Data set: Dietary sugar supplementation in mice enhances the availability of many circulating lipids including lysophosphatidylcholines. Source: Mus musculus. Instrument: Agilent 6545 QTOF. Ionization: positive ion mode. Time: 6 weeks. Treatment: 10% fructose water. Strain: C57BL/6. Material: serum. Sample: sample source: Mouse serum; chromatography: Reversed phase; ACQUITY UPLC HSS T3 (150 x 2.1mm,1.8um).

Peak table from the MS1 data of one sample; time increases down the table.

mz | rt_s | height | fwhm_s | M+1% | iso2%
413.2 | 119 | 3.2e2 | 3 | - | -
159.1 | 120 | 1.2e3 | 7 | - | -
579.4 | 120 | 5.7e2 | 11 | - | -
266.1 | 120 | 4.9e2 | 6 | - | -
223.2 | 120 | 4.4e2 | 6 | - | -
391.2 | 120 | 4.4e2 | 6 | - | -
527.3 | 120 | 3.8e2 | 4 | - | -
446.3 | 120 | 1.6e3 | 10 | 34 | -
513.3 | 120 | 6.0e2 | 6 | - | -
185.1 | 121 | 8.4e2 | 7 | - | -
513.8 | 121 | 4.5e2 | 9 | - | -
588.4 | 121 | 3.5e2 | 3 | - | -
557.4 | 121 | 6.1e2 | 10 | - | -
279.1 | 122 | 4.3e2 | 5 | - | -
241.2 | 122 | 3.6e2 | 5 | - | -
456.3 | 122 | 1.2e3 | 6 | 29 | -
535.3 | 122 | 8.3e2 | 8 | - | -
254.2 | 122 | 6.2e2 | 3 | - | -
327.2 | 122 | 5.3e2 | 8 | - | -
245.2 | 122 | 4.3e2 | 4 | - | -
557.9 | 122 | 4.2e2 | 6 | - | -
528.9 | 123 | 9.2e2 | 52 | - | -
491.3 | 123 | 7.5e2 | 7 | - | -
469.3 | 123 | 7.3e2 | 9 | - | -
447.3 | 123 | 3.8e2 | 3 | - | -
1452.7 | 123 | 3.6e2 | 8 | - | -
353.4 | 123 | 1.3e3 | 8 | 37 | -
309.1 | 123 | 8.8e2 | 5 | - | -
513.3 | 123 | 6.9e2 | 6 | - | -
483.4 | 123 | 4.1e2 | 7 | - | -
251.1 | 123 | 4.1e2 | 5 | - | -
491.8 | 124 | 5.3e2 | 8 | - | -
760.5 | 124 | 3.4e2 | 5 | - | -
300.2 | 124 | 3.3e2 | 3 | - | -
385.2 | 124 | 3.3e2 | 4 | - | -
293.1 | 124 | 8.8e2 | 6 | - | -
427.3 | 124 | 6.8e2 | 7 | - | -
409.3 | 124 | 6.4e2 | 6 | - | -
199.2 | 124 | 4.5e2 | 5 | - | -
1122.7 | 125 | 8.4e2 | 110 | - | -
253.2 | 125 | 7.8e2 | 7 | - | -
876.5 | 125 | 7.2e2 | 10 | - | -
572.4 | 125 | 4.2e2 | 10 | - | -
254.2 | 125 | 1.2e3 | 4 | - | -
832.5 | 125 | 1.0e3 | 8 | 57 | -
237.2 | 125 | 5.4e2 | 3 | - | -
278.2 | 125 | 4.5e2 | 3 | - | -
804.5 | 125 | 4.0e2 | 53 | - | -
303.2 | 125 | 4.0e2 | 5 | - | -
272.2 | 125 | 3.4e2 | 5 | - | -
357.2 | 126 | 7.6e2 | 6 | - | -
269.2 | 126 | 4.4e2 | 2 | - | -
444.3 | 126 | 3.6e2 | 5 | - | -
550.9 | 126 | 1.9e3 | 147 | - | -
386.3 | 126 | 7.8e2 | 7 | - | -
447.3 | 126 | 5.0e2 | 7 | - | -
788.5 | 127 | 1.2e3 | 10 | - | -
1276.7 | 127 | 5.5e2 | 12 | - | -
920.6 | 127 | 5.2e2 | 12 | - | -
964.6 | 127 | 4.1e2 | 10 | - | -
566.8 | 127 | 3.7e2 | 4 | - | -
258.2 | 127 | 3.5e2 | 3 | - | -
247.2 | 128 | 6.7e2 | 4 | - | -
789.5 | 128 | 6.2e2 | 10 | - | -
877.5 | 128 | 4.3e2 | 7 | - | -
744.5 | 129 | 1.5e3 | 9 | - | -
226.2 | 129 | 6.5e2 | 4 | - | -
157.1 | 129 | 4.6e2 | 7 | - | -
440.3 | 130 | 4.0e2 | 8 | - | -
368.3 | 130 | 4.1e2 | 9 | - | -
262.1 | 131 | 6.0e2 | 9 | - | -
237.2 | 131 | 6.0e2 | 7 | - | -
235.1 | 131 | 5.8e2 | 6 | - | -
657.4 | 131 | 5.5e2 | 9 | - | -
401.2 | 131 | 3.8e2 | 7 | - | -
745.5 | 131 | 7.0e2 | 9 | - | -
560.3 | 131 | 4.2e2 | 6 | - | -
255.2 | 132 | 5.0e2 | 7 | - | -
385.2 | 132 | 4.3e2 | 5 | - | -
630.4 | 132 | 5.3e2 | 15 | - | -
484.3 | 133 | 1.9e3 | 3 | 24 | -
317.2 | 133 | 5.7e2 | 6 | - | -
199.2 | 133 | 3.5e2 | 4 | - | -
158.2 | 133 | 3.2e2 | 3 | - | -
244.3 | 133 | 1.9e3 | 8 | - | -
700.4 | 133 | 1.3e3 | 9 | 49 | -
269.2 | 133 | 7.2e2 | 5 | - | -
389.3 | 133 | 5.6e2 | 8 | - | -
612.4 | 134 | 1.0e3 | 8 | - | -
514.4 | 134 | 7.9e2 | 9 | 47 | -
656.4 | 134 | 1.3e3 | 7 | - | -
1144.7 | 134 | 5.5e2 | 109 | - | -
1496.6 | 134 | 3.9e2 | 106 | - | -
230.2 | 135 | 3.2e2 | 5 | - | -
880.8 | 135 | 3.5e2 | 2 | - | -
502.3 | 136 | 7.3e2 | 8 | - | -
613.4 | 136 | 4.3e2 | 7 | - | -
569.4 | 136 | 3.8e2 | 6 | - | -
432.2 | 136 | 3.3e2 | 3 | - | -
415.2 | 137 | 9.0e2 | 8 | - | -
726.0 | 138 | 4.8e2 | 16 | - | -
267.2 | 138 | 9.1e2 | 7 | - | -
213.2 | 138 | 4.8e2 | 6 | - | -
716.4 | 138 | 3.3e2 | 3 | - | -
241.2 | 139 | 6.1e2 | 6 | - | -
528.4 | 139 | 3.2e2 | 5 | - | -
272.3 | 139 | 1.3e3 | 2 | - | -
483.6 | 139 | 9.6e2 | 12 | - | -
725.0 | 139 | 9.1e2 | 16 | - | -
568.3 | 139 | 9.0e2 | 9 | - | -
225.2 | 139 | 4.9e2 | 5 | - | -
848.5 | 139 | 3.2e2 | 13 | - | -
498.8 | 140 | 1.8e3 | 6 | 26 | -
484.0 | 140 | 8.9e2 | 13 | - | -
301.3 | 140 | 5.6e2 | 6 | - | -
285.2 | 140 | 4.1e2 | 5 | - | -
288.3 | 140 | 3.3e2 | 4 | - | -
996.6 | 140 | 4.9e2 | 7 | 66 | -
499.3 | 141 | 1.3e3 | 6 | - | -
290.3 | 141 | 5.1e2 | 5 | - | -
1474.7 | 141 | 4.6e2 | 102 | - | -
302.2 | 141 | 1.1e3 | 7 | - | -
725.5 | 141 | 9.0e2 | 14 | - | -
254.3 | 141 | 8.4e2 | 6 | - | -
295.2 | 141 | 6.3e2 | 11 | - | -
902.8 | 141 | 6.1e2 | 117 | - | -
524.3 | 141 | 5.3e2 | 8 | - | -
242.9 | 141 | 4.4e2 | 69 | - | -
1100.8 | 142 | 7.6e2 | 108 | - | -
272.3 | 142 | 1.6e3 | 4 | 24 | -
924.8 | 143 | 1.2e3 | 82 | - | -
572.4 | 144 | 5.2e2 | 10 | - | -
256.3 | 144 | 5.2e2 | 8 | - | -
425.1 | 145 | 3.3e2 | 6 | - | -
321.3 | 146 | 7.3e2 | 9 | - | -
760.5 | 146 | 3.8e2 | 5 | - | -
291.2 | 147 | 4.2e2 | 6 | - | -
458.3 | 147 | 3.2e2 | 6 | - | -
370.2 | 147 | 4.5e2 | 6 | - | -
269.2 | 147 | 4.5e2 | 10 | - | -
616.5 | 148 | 1.8e3 | 10 | 41 | -
431.2 | 148 | 1.3e3 | 7 | - | -
455.4 | 148 | 4.4e2 | 6 | - | -
313.2 | 148 | 1.3e3 | 8 | - | -
331.1 | 148 | 1.2e3 | 6 | - | -
542.4 | 148 | 1.2e3 | 9 | - | -
441.4 | 148 | 3.9e2 | 5 | - | -
444.3 | 148 | 3.6e2 | 7 | - | -
456.3 | 149 | 1.6e3 | 7 | - | -
369.2 | 149 | 1.3e3 | 8 | - | -
489.3 | 149 | 1.3e3 | 7 | - | -
386.2 | 149 | 6.1e2 | 5 | - | -
395.1 | 149 | 4.9e2 | 6 | - | -
357.2 | 149 | 7.0e2 | 4 | - | -
470.3 | 149 | 4.9e2 | 6 | - | -
394.3 | 149 | 4.4e2 | 7 | - | -
786.5 | 150 | 6.6e2 | 8 | 54 | -
394.3 | 150 | 5.3e2 | 9 | - | -
457.3 | 150 | 5.2e2 | 6 | - | -
394.8 | 151 | 5.9e2 | 7 | - | -
279.2 | 151 | 5.2e2 | 21 | - | -
235.1 | 152 | 4.2e2 | 5 | - | -
393.8 | 153 | 1.0e3 | 8 | - | -
251.1 | 153 | 6.7e2 | 11 | - | -
297.2 | 153 | 1.0e3 | 15 | - | -
334.3 | 153 | 4.2e2 | 6 | - | -
588.8 | 153 | 3.5e2 | 14 | - | -
405.1 | 154 | 4.2e2 | 5 | - | -
370.3 | 154 | 1.9e3 | 9 | 36 | -
251.2 | 154 | 8.4e2 | 8 | - | -
323.1 | 155 | 5.5e2 | 7 | - | -
484.0 | 155 | 4.4e2 | 6 | - | -
473.4 | 156 | 5.3e2 | 9 | - | -
186.2 | 156 | 4.8e2 | 4 | - | -
256.3 | 156 | 3.7e2 | 15 | - | -
295.2 | 156 | 8.9e2 | 8 | - | -
487.4 | 157 | 1.0e3 | 9 | 38 | -
221.1 | 157 | 3.3e2 | 7 | - | -
568.3 | 157 | 5.5e2 | 9 | - | -
298.3 | 158 | 3.4e2 | 4 | - | -
237.2 | 158 | 3.3e2 | 6 | - | -
231.2 | 159 | 1.2e3 | 5 | - | -
1298.7 | 159 | 7.4e2 | 70 | - | -
446.4 | 159 | 5.3e2 | 8 | - | -
335.2 | 159 | 4.9e2 | 23 | - | -
227.2 | 159 | 4.8e2 | 2 | - | -
264.2 | 159 | 3.3e2 | 5 | - | -
630.4 | 160 | 4.0e2 | 5 | - | -
382.3 | 160 | 4.4e2 | 11 | - | -
1452.7 | 160 | 3.3e2 | 7 | - | -
219.1 | 161 | 8.4e2 | 16 | - | -
231.3 | 161 | 8.2e2 | 8 | - | -
250.2 | 161 | 4.4e2 | 3 | - | -
414.3 | 162 | 5.6e2 | 11 | - | -
600.4 | 163 | 7.1e2 | 9 | - | -
674.5 | 164 | 1.0e3 | 10 | 42 | -
447.2 | 165 | 4.0e2 | 8 | - | -
760.5 | 165 | 4.0e2 | 11 | - | -
299.2 | 166 | 5.2e2 | 6 | - | -
423.4 | 166 | 3.2e2 | 2 | - | -
413.2 | 166 | 7.6e2 | 7 | - | -
578.5 | 166 | 5.3e2 | 23 | - | -
391.0 | 166 | 5.0e2 | 15 | - | -
588.8 | 166 | 3.5e2 | 10 | - | -
748.8 | 167 | 1.4e3 | 35 | - | -
396.3 | 167 | 5.2e2 | 8 | - | -
391.2 | 167 | 4.9e2 | 2 | - | -
249.1 | 167 | 3.8e2 | 11 | - | -
313.1 | 168 | 1.4e3 | 7 | - | -
386.2 | 168 | 1.1e3 | 7 | 24 | -
946.8 | 168 | 9.4e2 | 124 | - | -
457.3 | 168 | 1.4e3 | 8 | - | -
323.1 | 169 | 1.2e3 | 7 | - | -
251.1 | 169 | 1.1e3 | 7 | - | -
220.2 | 170 | 7.5e2 | 6 | - | -
1078.8 | 170 | 6.3e2 | 117 | - | -
410.2 | 171 | 4.9e2 | 6 | - | -
760.5 | 171 | 3.4e2 | 3 | - | -
892.5 | 171 | 3.4e2 | 5 | - | -
302.3 | 172 | 8.5e2 | 8 | - | -
653.9 | 172 | 4.9e2 | 7 | - | -
265.2 | 172 | 3.2e2 | 5 | - | -
675.9 | 173 | 3.3e2 | 4 | - | -
880.8 | 173 | 3.3e2 | 5 | - | -
278.2 | 175 | 6.2e2 | 9 | - | -
449.2 | 175 | 9.1e2 | 9 | - | -
592.3 | 175 | 7.0e2 | 8 | - | -
606.3 | 175 | 4.2e2 | 8 | - | -
716.4 | 175 | 3.5e2 | 7 | - | -
283.2 | 175 | 3.4e2 | 5 | - | -
653.4 | 176 | 5.1e2 | 10 | - | -
374.9 | 177 | 2.0e3 | 190 | - | -
748.8 | 177 | 1.2e3 | 7 | - | -
631.9 | 177 | 4.9e2 | 10 | - | -
566.8 | 177 | 3.8e2 | 11 | - | -
631.4 | 177 | 8.3e2 | 6 | - | -
609.4 | 178 | 9.5e2 | 9 | - | -
522.2 | 178 | 7.3e2 | 8 | - | -
647.4 | 178 | 5.9e2 | 7 | - | -
587.4 | 180 | 9.3e2 | 10 | - | -
567.3 | 180 | 3.5e2 | 5 | - | -
487.4 | 181 | 1.3e3 | 6 | 33 | -
566.3 | 181 | 9.4e2 | 7 | - | -
587.9 | 181 | 6.8e2 | 11 | 52 | -
609.9 | 181 | 5.3e2 | 12 | - | -
625.4 | 181 | 4.9e2 | 7 | - | -
501.4 | 182 | 2.0e3 | 6 | 34 | -
468.3 | 182 | 7.6e2 | 7 | - | -
732.5 | 182 | 6.3e2 | 14 | 46 | -
566.4 | 182 | 3.8e2 | 4 | - | -
286.3 | 183 | 1.3e3 | 8 | - | -
748.8 | 183 | 1.1e3 | 6 | - | -
492.3 | 183 | 3.6e2 | 5 | - | -
501.4 | 183 | 2.0e3 | 5 | 33 | -
515.4 | 183 | 1.1e3 | 8 | 38 | -
603.4 | 183 | 6.9e2 | 6 | - | -
603.9 | 183 | 4.2e2 | 6 | - | -
405.2 | 183 | 3.8e2 | 6 | - | -
521.8 | 184 | 6.6e2 | 13 | - | -
658.5 | 184 | 5.7e2 | 14 | - | -
1068.6 | 184 | 4.1e2 | 13 | - | -
522.3 | 184 | 3.2e2 | 11 | - | -
565.4 | 184 | 1.0e3 | 11 | - | -
400.2 | 184 | 4.9e2 | 6 | - | -
543.8 | 185 | 7.9e2 | 10 | - | -
565.9 | 185 | 6.9e2 | 14 | - | -
581.4 | 185 | 5.0e2 | 10 | - | -
537.4 | 185 | 6.2e2 | 11 | - | -
416.2 | 185 | 5.2e2 | 8 | - | -
343.1 | 185 | 4.1e2 | 7 | - | -
184.1 | 185 | 3.7e2 | 7 | - | -
264.2 | 186 | 1.4e3 | 5 | 27 | -
219.2 | 186 | 5.9e2 | 5 | - | -
581.9 | 186 | 3.8e2 | 9 | - | -
399.2 | 186 | 1.6e3 | 8 | - | -
334.2 | 186 | 1.4e3 | 6 | - | -
277.2 | 186 | 6.2e2 | 17 | - | -
486.3 | 187 | 1.9e3 | 8 | - | -
500.3 | 187 | 1.6e3 | 8 | - | -
245.2 | 187 | 9.6e2 | 6 | - | -
980.6 | 187 | 9.2e2 | 12 | - | -
336.2 | 187 | 6.3e2 | 6 | - | -
641.4 | 187 | 3.8e2 | 4 | - | -
1024.6 | 187 | 7.3e2 | 11 | 49 | -
241.2 | 187 | 3.7e2 | 5 | - | -
521.3 | 188 | 1.0e3 | 12 | - | -
559.4 | 188 | 7.1e2 | 12 | - | -
559.9 | 188 | 3.9e2 | 4 | - | -
371.3 | 188 | 1.7e3 | 3 | - | -
981.6 | 188 | 5.6e2 | 12 | - | -
515.9 | 188 | 3.5e2 | 9 | - | -
537.9 | 189 | 3.8e2 | 8 | - | -
372.3 | 189 | 8.2e2 | 7 | - | -
528.4 | 189 | 3.3e2 | 5 | - | -
640.9 | 190 | 8.7e2 | 8 | - | -
529.4 | 190 | 3.6e2 | 10 | - | -
251.2 | 190 | 3.3e2 | 3 | - | -
371.3 | 190 | 2.1e3 | 4 | 29 | -
268.3 | 190 | 8.6e2 | 8 | - | -
499.8 | 190 | 5.4e2 | 13 | - | -
640.4 | 191 | 8.8e2 | 10 | - | -
458.3 | 191 | 3.3e2 | 4 | - | -
499.3 | 192 | 1.0e3 | 13 | - | -
477.8 | 192 | 4.6e2 | 7 | - | -
524.5 | 192 | 1.5e3 | 10 | 38 | -
936.6 | 192 | 1.5e3 | 10 | - | -
1320.7 | 192 | 5.2e2 | 126 | - | -
538.5 | 193 | 9.7e2 | 10 | 40 | -
567.4 | 193 | 8.8e2 | 8 | 45 | -
420.3 | 193 | 3.5e2 | 8 | - | -
493.9 | 193 | 3.8e2 | 5 | - | -
592.3 | 193 | 3.7e2 | 7 | - | -
892.5 | 194 | 1.6e3 | 12 | 55 | -
477.3 | 194 | 7.5e2 | 10 | - | -
937.6 | 194 | 6.4e2 | 13 | - | -
493.4 | 194 | 6.4e2 | 6 | - | -
566.8 | 194 | 3.3e2 | 9 | - | -
438.4 | 195 | 7.6e2 | 12 | - | -
286.3 | 195 | 4.1e2 | 5 | - | -
163.1 | 195 | 3.6e2 | 7 | - | -
449.3 | 196 | 5.0e2 | 10 | - | -
894.5 | 196 | 3.3e2 | 4 | - | -
748.8 | 197 | 1.3e3 | 15 | - | -
471.3 | 197 | 6.3e2 | 11 | - | -
848.5 | 197 | 1.9e3 | 11 | - | -
880.7 | 198 | 4.7e2 | 14 | - | -
849.5 | 199 | 1.0e3 | 12 | 31 | -
704.9 | 200 | 4.9e2 | 137 | - | -
804.5 | 201 | 2.1e3 | 11 | 53 | -
286.3 | 201 | 1.9e3 | 10 | - | -
924.8 | 201 | 9.9e2 | 29 | - | -
836.6 | 202 | 5.5e2 | 10 | - | -
300.3 | 202 | 5.7e2 | 15 | - | -
427.3 | 202 | 4.7e2 | 6 | - | -
287.3 | 203 | 4.3e2 | 8 | - | -
242.9 | 204 | 4.2e2 | 26 | - | -
792.6 | 205 | 7.4e2 | 9 | 52 | -
790.6 | 205 | 4.0e2 | 8 | - | -
284.3 | 205 | 8.0e2 | 8 | - | -
214.9 | 205 | 3.9e2 | 4 | - | -
572.4 | 205 | 3.9e2 | 3 | - | -
760.5 | 206 | 1.9e3 | 12 | 52 | -
535.8 | 206 | 4.3e2 | 6 | - | -
716.5 | 206 | 3.6e2 | 9 | - | -
726.8 | 206 | 1.1e3 | 109 | - | -
535.3 | 206 | 5.5e2 | 8 | - | -
748.5 | 207 | 1.2e3 | 10 | 39 | -
748.8 | 207 | 1.1e3 | 20 | 41 | -
470.3 | 207 | 6.5e2 | 8 | - | -
456.3 | 207 | 8.9e2 | 6 | - | -
386.2 | 207 | 6.3e2 | 8 | - | -
571.3 | 207 | 5.2e2 | 7 | - | -
792.8 | 207 | 4.7e2 | 17 | - | -
200.2 | 208 | 4.7e2 | 6 | - | -
313.1 | 209 | 5.0e2 | 8 | - | -
412.9 | 209 | 3.7e2 | 16 | - | -
398.3 | 210 | 1.4e3 | 12 | 29 | -
716.4 | 211 | 1.6e3 | 12 | 45 | -
483.4 | 211 | 5.9e2 | 7 | - | -
673.4 | 211 | 6.3e2 | 11 | - | -
705.5 | 211 | 5.7e2 | 8 | - | -
469.4 | 212 | 4.0e2 | 7 | - | -
672.4 | 213 | 1.3e3 | 11 | - | -
704.5 | 214 | 1.3e3 | 10 | - | -
283.2 | 214 | 3.5e2 | 5 | - | -
253.2 | 215 | 6.6e2 | 16 | - | -
528.4 | 215 | 3.9e2 | 4 | - | -
566.8 | 215 | 3.2e2 | 4 | - | -
660.5 | 216 | 1.6e3 | 9 | 43 | -
616.5 | 216 | 1.4e3 | 3 | - | -
512.3 | 217 | 1.0e3 | 7 | - | -
628.4 | 217 | 9.3e2 | 9 | - | -
566.3 | 217 | 4.5e2 | 5 | - | -
515.4 | 217 | 1.8e3 | 17 | - | -
590.3 | 217 | 1.3e3 | 9 | 42 | -
501.4 | 218 | 1.3e3 | 17 | - | -
296.3 | 218 | 1.1e3 | 9 | - | -
766.3 | 218 | 6.3e2 | 8 | - | -
629.4 | 218 | 3.5e2 | 8 | - | -
516.4 | 219 | 6.6e2 | 16 | - | -
286.3 | 219 | 9.0e2 | 12 | - | -
269.3 | 220 | 3.7e2 | 9 | - | -
304.2 | 220 | 3.3e2 | 4 | - | -
185.1 | 221 | 4.7e2 | 11 | - | -
550.3 | 221 | 3.7e2 | 5 | - | -
268.3 | 222 | 1.5e3 | 12 | - | -
578.4 | 222 | 3.3e2 | 7 | - | -
523.4 | 222 | 5.5e2 | 7 | - | -
616.5 | 223 | 2.1e3 | 8 | - | -
542.3 | 223 | 5.8e2 | 9 | - | -
442.4 | 223 | 7.1e2 | 9 | - | -
584.4 | 223 | 4.9e2 | 12 | - | -
284.3 | 223 | 4.1e2 | 8 | - | -
620.4 | 223 | 3.2e2 | 7 | - | -
502.4 | 224 | 4.4e2 | 5 | - | -
792.8 | 225 | 3.9e2 | 20 | - | -
616.8 | 225 | 3.7e2 | 12 | - | -
448.3 | 225 | 6.0e2 | 11 | - | -
576.4 | 225 | 5.7e2 | 9 | - | -
804.5 | 225 | 3.3e2 | 12 | - | -
